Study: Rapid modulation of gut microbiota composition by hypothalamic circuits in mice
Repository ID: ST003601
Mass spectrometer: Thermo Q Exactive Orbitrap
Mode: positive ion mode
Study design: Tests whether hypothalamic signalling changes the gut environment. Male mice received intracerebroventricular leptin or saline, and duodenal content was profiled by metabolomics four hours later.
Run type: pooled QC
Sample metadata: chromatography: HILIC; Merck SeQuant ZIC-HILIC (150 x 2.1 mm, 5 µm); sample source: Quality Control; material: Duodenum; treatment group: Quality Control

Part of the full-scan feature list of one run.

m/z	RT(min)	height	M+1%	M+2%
145.0317	2.88	8.6e5	-	-
229.1181	2.88	6.4e5	12	-
83.0579	2.88	6.1e5	-	-
661.3551	2.88	3.5e5	-	-
114.0372	2.88	3.5e5	-	-
675.3335	2.88	3.2e5	38	-
428.2497	2.88	3.0e5	25	-
163.0556	2.88	2.8e5	-	-
116.0528	2.88	2.6e5	-	-
347.1379	2.88	2.5e5	-	-
165.0620	2.88	2.4e5	-	-
431.2316	2.88	2.1e5	-	-
122.0270	2.88	1.7e5	-	-
175.1075	2.88	1.5e5	-	-
212.0916	2.88	1.3e5	-	-
122.0601	2.88	1.1e5	-	-
228.1227	2.88	9.1e4	-	-
430.2292	2.88	8.1e4	-	-
140.0818	2.88	5.8e4	-	-
95.0572	2.88	5.7e4	-	-
158.0964	2.88	4.9e4	-	-
153.1022	2.88	3.9e4	-	-
192.0323	2.88	3.8e4	-	-
326.1342	2.93	4.1e5	-	-
327.1005	2.93	3.6e5	21	-
203.1025	2.93	2.3e5	-	-
83.0396	2.93	1.8e5	-	-
162.1127	2.93	1.5e5	-	-
528.3172	2.93	7.4e4	-	-
195.0877	2.93	5.4e4	-	-
154.0611	2.93	4.2e4	-	-
210.1487	2.99	4.1e5	-	-
371.1919	2.99	2.2e5	-	-
406.1702	2.99	1.9e5	-	-
263.0693	2.99	1.5e5	-	-
108.0807	2.99	8.7e4	-	-
123.0997	2.99	5.4e4	-	-
84.0574	3.04	7.7e5	4	-
208.0603	3.04	6.8e5	-	-
233.1130	3.04	6.3e5	-	-
272.1602	3.04	5.3e5	-	-
215.1025	3.04	5.1e5	-	-
120.0655	3.04	3.9e5	-	-
157.0801	3.04	3.8e5	-	-
343.1970	3.04	2.8e5	-	-
317.1888	3.04	2.4e5	-	-
126.0549	3.04	2.2e5	-	-
147.0763	3.04	1.9e5	-	-
375.1295	3.04	1.5e5	-	-
138.0661	3.04	1.3e5	-	-
264.0533	3.04	9.3e4	-	-
243.1337	3.04	5.5e4	-	-
448.2169	3.04	5.0e4	-	-
181.0719	3.04	4.5e4	-	-
286.1759	3.10	2.9e5	-	-
198.0760	3.10	1.1e5	-	-
110.0200	3.10	5.6e4	-	-
132.1018	3.15	1.8e6	-	-
76.0736	3.15	1.5e6	-	-
83.0627	3.15	1.0e6	-	-
134.0954	3.15	1.0e6	-	-
137.0457	3.15	9.3e5	-	-
102.0913	3.15	8.8e5	6	-
290.2841	3.15	7.7e5	-	-
318.3151	3.15	7.1e5	-	-
91.0515	3.15	4.6e5	-	-
60.0446	3.15	4.2e5	-	-
212.2371	3.15	3.9e5	-	-
283.1030	3.15	3.7e5	-	-
67.0418	3.15	3.6e5	-	-
91.0494	3.15	1.6e5	-	-
143.0814	3.15	1.5e5	-	-
101.0709	3.15	1.0e5	-	-
276.2683	3.20	1.7e6	-	-
514.2828	3.20	1.6e6	29	-
496.2719	3.20	1.2e6	31	-
375.1869	3.20	7.4e5	-	-
496.3086	3.20	6.2e5	33	-
371.2283	3.20	3.5e5	-	-
83.0809	3.20	2.5e5	-	-
288.1549	3.20	1.7e5	-	-
227.1024	3.20	1.3e5	-	-
157.0970	3.20	9.8e4	-	-
212.1391	3.20	8.3e4	-	-
174.1239	3.20	8.1e4	-	-
537.2981	3.20	8.0e4	-	-
269.1071	3.20	4.7e4	-	-
500.3570	3.20	3.8e4	-	-
304.1500	3.26	2.8e5	-	-
416.2272	3.26	2.1e5	-	-
370.1352	3.26	1.4e5	-	-
208.1541	3.26	1.3e5	-	-
61.0525	3.31	1.2e6	-	-
61.0420	3.31	9.5e5	-	-
122.0690	3.31	7.7e5	-	-
298.3463	3.31	3.7e5	-	-
240.0686	3.31	2.7e5	-	-
152.0705	3.31	1.5e5	-	-
242.1383	3.31	7.7e4	-	-
280.2631	3.31	4.6e4	-	-
